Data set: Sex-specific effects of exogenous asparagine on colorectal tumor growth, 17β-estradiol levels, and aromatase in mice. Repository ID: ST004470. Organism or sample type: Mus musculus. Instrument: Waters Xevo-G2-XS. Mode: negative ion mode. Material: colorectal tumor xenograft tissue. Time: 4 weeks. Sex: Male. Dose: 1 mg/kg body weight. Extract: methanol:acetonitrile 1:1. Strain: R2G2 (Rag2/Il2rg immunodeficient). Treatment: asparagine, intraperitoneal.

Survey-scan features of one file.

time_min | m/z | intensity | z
3.11 | 866.573 | 2.0e3 | -
3.11 | 1073.676 | 1.5e3 | 1
3.11 | 821.549 | 1.3e3 | -
3.12 | 530.299 | 3.9e3 | 1
3.12 | 1019.609 | 1.9e3 | 1
3.12 | 931.611 | 1.1e3 | 1
3.12 | 255.229 | 7.6e3 | 1
3.12 | 1035.659 | 4.9e3 | 1
3.12 | 450.259 | 4.8e3 | 1
3.12 | 1049.675 | 4.6e3 | -
3.12 | 923.499 | 3.9e3 | 1
3.12 | 142.049 | 3.7e3 | -
3.12 | 554.585 | 3.6e3 | -
3.12 | 409.235 | 2.7e3 | 1
3.12 | 138.054 | 2.6e3 | 1
3.12 | 494.326 | 1.9e3 | -
3.12 | 297.243 | 1.1e3 | 1
3.13 | 923.505 | 4.1e3 | 1
3.13 | 148.041 | 3.6e3 | -
3.13 | 762.516 | 2.5e3 | -
3.13 | 494.321 | 1.7e3 | -
3.13 | 461.245 | 1.4e3 | 2
3.13 | 256.231 | 1.2e3 | -
3.13 | 975.637 | 1.2e4 | 1
3.13 | 995.606 | 2.8e3 | 1
3.13 | 170.044 | 2.7e3 | 1
3.13 | 805.483 | 2.4e3 | -
3.13 | 999.644 | 1.9e3 | 1
3.13 | 927.532 | 1.5e3 | 1
3.13 | 492.308 | 1.3e3 | 1
3.14 | 999.632 | 1.9e3 | 1
3.14 | 492.344 | 1.5e3 | -
3.14 | 253.215 | 1.4e3 | -
3.14 | 303.231 | 1.4e3 | -
3.14 | 973.623 | 1.2e4 | 1
3.14 | 480.534 | 1.1e4 | -
3.14 | 283.263 | 8.6e3 | -
3.14 | 981.584 | 1.8e3 | 1
3.14 | 480.704 | 1.4e3 | -
3.14 | 180.030 | 1.2e3 | -
3.15 | 897.486 | 1.9e3 | 1
3.15 | 979.577 | 1.5e3 | 1
3.16 | 971.611 | 3.4e3 | 1
3.16 | 914.576 | 1.1e3 | -
3.16 | 899.505 | 1.1e3 | -
3.16 | 560.296 | 1.1e3 | 1
3.16 | 478.686 | 7.6e3 | -
3.16 | 546.275 | 1.1e3 | -
3.16 | 498.259 | 1.1e3 | -
3.17 | 271.226 | 1.7e3 | -
3.17 | 892.592 | 1.3e3 | 1
3.18 | 955.582 | 3.3e3 | 1
3.19 | 466.328 | 8.2e3 | 1
3.19 | 701.510 | 4.0e3 | 1
3.19 | 932.576 | 1.9e3 | -
3.19 | 945.593 | 1.8e3 | 1
3.19 | 526.313 | 1.1e4 | 1
3.19 | 790.548 | 7.4e3 | 1
3.19 | 512.298 | 7.1e3 | 1
3.19 | 279.232 | 3.2e3 | 1
3.20 | 255.232 | 6.4e3 | 1
3.20 | 929.564 | 2.3e3 | 1
3.20 | 933.594 | 1.8e3 | 1
3.20 | 931.574 | 3.6e3 | -
3.20 | 929.556 | 2.2e3 | 1
3.20 | 163.059 | 1.4e3 | -
3.21 | 905.559 | 3.0e3 | 1
3.21 | 817.579 | 2.0e3 | -
3.21 | 256.231 | 1.1e3 | -
3.21 | 464.310 | 5.6e3 | 1
3.21 | 845.612 | 1.4e3 | -
3.21 | 673.476 | 1.4e3 | -
3.22 | 253.215 | 2.1e3 | -
3.22 | 903.539 | 1.7e3 | -
3.22 | 474.259 | 1.5e3 | 1
3.22 | 883.525 | 1.2e3 | -
3.22 | 182.010 | 1.9e3 | -
3.22 | 901.532 | 1.2e3 | 1
3.23 | 817.574 | 2.1e3 | -
3.23 | 216.999 | 1.5e3 | -
3.25 | 816.571 | 4.5e3 | -
3.25 | 584.296 | 1.7e3 | 1
3.25 | 802.555 | 1.8e3 | 1
3.25 | 870.618 | 1.7e3 | -
3.26 | 162.021 | 2.5e3 | -
3.26 | 313.117 | 3.6e3 | 1
3.26 | 913.567 | 1.3e3 | -
3.27 | 424.244 | 5.4e3 | 1
3.27 | 160.005 | 1.3e3 | -
3.27 | 108.019 | 2.5e3 | -
3.28 | 872.635 | 1.6e3 | -
3.28 | 940.571 | 1.2e3 | 1
3.28 | 844.602 | 3.5e3 | 1
3.28 | 804.569 | 1.6e3 | 1
3.29 | 264.051 | 2.8e3 | -
3.30 | 217.002 | 1.6e3 | -
3.30 | 792.572 | 1.2e3 | 1
3.30 | 455.078 | 1.5e3 | 1
3.30 | 155.026 | 1.4e3 | -
3.30 | 199.016 | 1.1e3 | -
